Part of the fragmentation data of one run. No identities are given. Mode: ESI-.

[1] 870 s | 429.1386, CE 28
vs >50%: [112.986]
s 20-50%: [68.995]
m 5-20%: [60.888	62.019	97.066	100.853	105.096	300.950	300.983]

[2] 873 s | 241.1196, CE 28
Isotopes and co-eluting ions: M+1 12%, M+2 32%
vs >50%: [87.009	197.119	197.155]
s 20-50%: [57.035	59.014	61.988	83.969	97.066	120.914	139.077	216.257	216.275]

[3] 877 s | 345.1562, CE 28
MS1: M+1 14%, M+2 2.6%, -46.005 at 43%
vs >50%: [87.009	113.143	217.066	280.986	309.015	345.154]

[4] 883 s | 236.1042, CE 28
vs >50%: [105.046]
s 20-50%: [87.925	101.941	103.920	145.931	146.939	163.088]
m 5-20%: [84.867	178.099	213.996]

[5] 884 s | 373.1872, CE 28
vs >50%: [215.402	300.969]
s 20-50%: [53.260	62.743	79.622	92.289	120.569]

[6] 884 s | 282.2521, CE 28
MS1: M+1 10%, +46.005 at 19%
vs >50%: [282.253]
w <5%: [59.014	273.749]

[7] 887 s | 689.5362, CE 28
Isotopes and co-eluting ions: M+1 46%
vs >50%: [200.949	300.972	356.083	495.894]

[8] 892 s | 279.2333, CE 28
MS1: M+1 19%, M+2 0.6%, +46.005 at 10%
vs >50%: [279.233]
w <5%: [215.262]

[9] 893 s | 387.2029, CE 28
vs >50%: [127.343	217.273	387.207]
s 20-50%: [62.175	76.556	138.791	151.414]

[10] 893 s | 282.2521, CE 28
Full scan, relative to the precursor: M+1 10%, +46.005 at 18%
vs >50%: [282.252]
w <5%: [120.916	160.987	265.182]

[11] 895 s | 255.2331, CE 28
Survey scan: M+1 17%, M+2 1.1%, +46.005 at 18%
vs >50%: [255.233]
m 5-20%: [255.198]
w <5%: [255.127	255.165	255.295]

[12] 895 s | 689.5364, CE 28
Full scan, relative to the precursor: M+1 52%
vs >50%: [216.174	300.959	479.243]
s 20-50%: [330.944]

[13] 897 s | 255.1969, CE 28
vs >50%: [255.198]
m 5-20%: [215.269]

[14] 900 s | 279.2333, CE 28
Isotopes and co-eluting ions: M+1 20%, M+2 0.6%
vs >50%: [279.233]
w <5%: [215.265]

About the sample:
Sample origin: Mus musculus
MS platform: Thermo Q Exactive HF hybrid Orbitrap
Sample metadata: material: liver; medium: standard chow diet
Study: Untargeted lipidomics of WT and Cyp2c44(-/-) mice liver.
